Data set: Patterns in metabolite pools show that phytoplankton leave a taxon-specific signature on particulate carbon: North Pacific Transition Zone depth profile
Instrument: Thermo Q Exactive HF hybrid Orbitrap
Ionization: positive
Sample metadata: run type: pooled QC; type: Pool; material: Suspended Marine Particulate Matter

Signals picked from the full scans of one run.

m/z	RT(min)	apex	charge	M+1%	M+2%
126.092	8.36	3.9e4	-	-	-
222.149	8.36	3.8e4	-	-	-
142.123	8.36	3.6e4	-	-	-
112.059	8.36	3.1e4	-	-	-
209.084	8.37	2.1e5	-	-	-
209.092	8.37	1.2e5	-	-	-
467.134	8.37	6.7e4	-	-	-
329.622	8.37	6.1e4	-	-	-
214.119	8.37	3.9e4	-	-	-
325.088	8.39	1.2e5	-	-	-
339.921	8.39	3.9e4	-	-	-
177.095	8.39	3.7e4	-	-	-
124.041	8.40	2.3e5	-	-	-
102.055	8.40	4.1e4	-	-	-
62.982	8.40	3.7e4	-	-	-
216.124	8.40	3.4e4	-	-	-
141.051	8.42	3.2e5	-	-	-
170.118	8.42	3.0e5	-	-	-
130.967	8.42	2.0e5	-	-	-
196.083	8.42	6.0e4	-	-	-
227.525	8.42	4.9e4	-	-	-
313.143	8.42	4.5e4	-	-	-
302.139	8.42	3.3e4	-	-	-
193.144	8.42	3.1e4	-	-	-
153.054	8.43	3.0e5	-	-	-
135.030	8.43	1.7e5	-	-	-
363.145	8.43	1.7e5	-	-	-
385.127	8.43	1.6e5	-	-	-
596.215	8.43	1.4e5	1	27	-
190.013	8.43	9.6e4	-	-	-
329.125	8.43	7.0e4	-	-	-
215.065	8.43	6.4e4	-	-	-
256.079	8.43	6.1e4	-	-	-
94.547	8.43	5.9e4	-	-	-
97.065	8.43	4.6e4	-	-	-
163.110	8.43	4.1e4	-	-	-
167.118	8.43	3.9e4	-	-	-
328.203	8.43	3.8e4	-	-	-
193.002	8.43	3.4e4	-	-	-
160.133	8.45	2.1e5	-	-	-
153.041	8.45	1.5e5	-	-	-
198.080	8.45	1.3e5	-	-	-
303.106	8.45	8.1e4	-	-	-
277.088	8.45	7.5e4	-	-	-
312.910	8.45	5.7e4	-	-	-
379.157	8.45	5.2e4	-	-	-
107.090	8.45	4.4e4	-	-	-
110.080	8.45	3.8e4	-	-	-
125.038	8.46	2.8e5	-	-	-
243.027	8.46	2.1e5	-	-	-
257.186	8.46	1.4e5	-	-	-
110.035	8.46	8.3e4	-	-	-
154.044	8.46	3.2e4	-	-	-
228.080	8.48	1.3e5	-	-	-
221.084	8.48	1.2e5	-	-	-
190.051	8.48	8.3e4	-	-	-
85.051	8.48	4.3e4	-	-	-
229.122	8.49	7.3e4	-	-	-
197.115	8.49	6.2e4	-	-	-
230.150	8.49	4.5e4	-	-	-
236.910	8.49	3.8e4	-	-	-
256.264	8.49	3.6e4	-	-	-
131.163	8.49	3.5e4	-	-	-
145.050	8.51	2.0e5	-	-	-
115.051	8.51	6.4e4	-	-	-
124.076	8.51	6.3e4	-	-	-
115.095	8.51	4.2e4	-	-	-
124.112	8.51	4.1e4	-	-	-
192.138	8.51	4.1e4	-	-	-
92.071	8.51	3.7e4	-	-	-
177.077	8.51	3.5e4	-	-	-
116.119	8.52	2.9e5	-	-	-
144.102	8.52	2.3e5	-	-	-
154.098	8.52	1.9e5	-	-	-
142.098	8.52	1.6e5	-	-	-
151.098	8.52	1.6e5	-	-	-
167.093	8.52	1.5e5	-	-	-
127.050	8.52	1.4e5	-	-	-
139.087	8.52	1.3e5	-	-	-
182.118	8.52	1.3e5	-	-	-
150.103	8.52	1.2e5	-	-	-
146.092	8.52	1.2e5	-	-	-
114.066	8.52	1.2e5	-	-	-
156.991	8.52	1.2e5	-	-	-
115.087	8.52	1.2e5	-	-	-
142.086	8.52	1.1e5	-	-	-
99.092	8.52	9.2e4	-	-	-
153.102	8.52	9.1e4	-	-	-
139.098	8.52	8.9e4	-	-	-
85.040	8.52	8.3e4	-	-	-
117.103	8.52	8.2e4	-	-	-
135.067	8.52	8.2e4	-	-	-
100.051	8.52	7.9e4	-	-	-
169.109	8.52	7.8e4	-	-	-
150.066	8.52	7.1e4	-	-	-
179.093	8.52	7.0e4	-	-	-
196.108	8.52	7.0e4	-	-	-
137.082	8.52	6.8e4	-	-	-
154.061	8.52	6.6e4	-	-	-
152.118	8.52	6.6e4	-	-	-
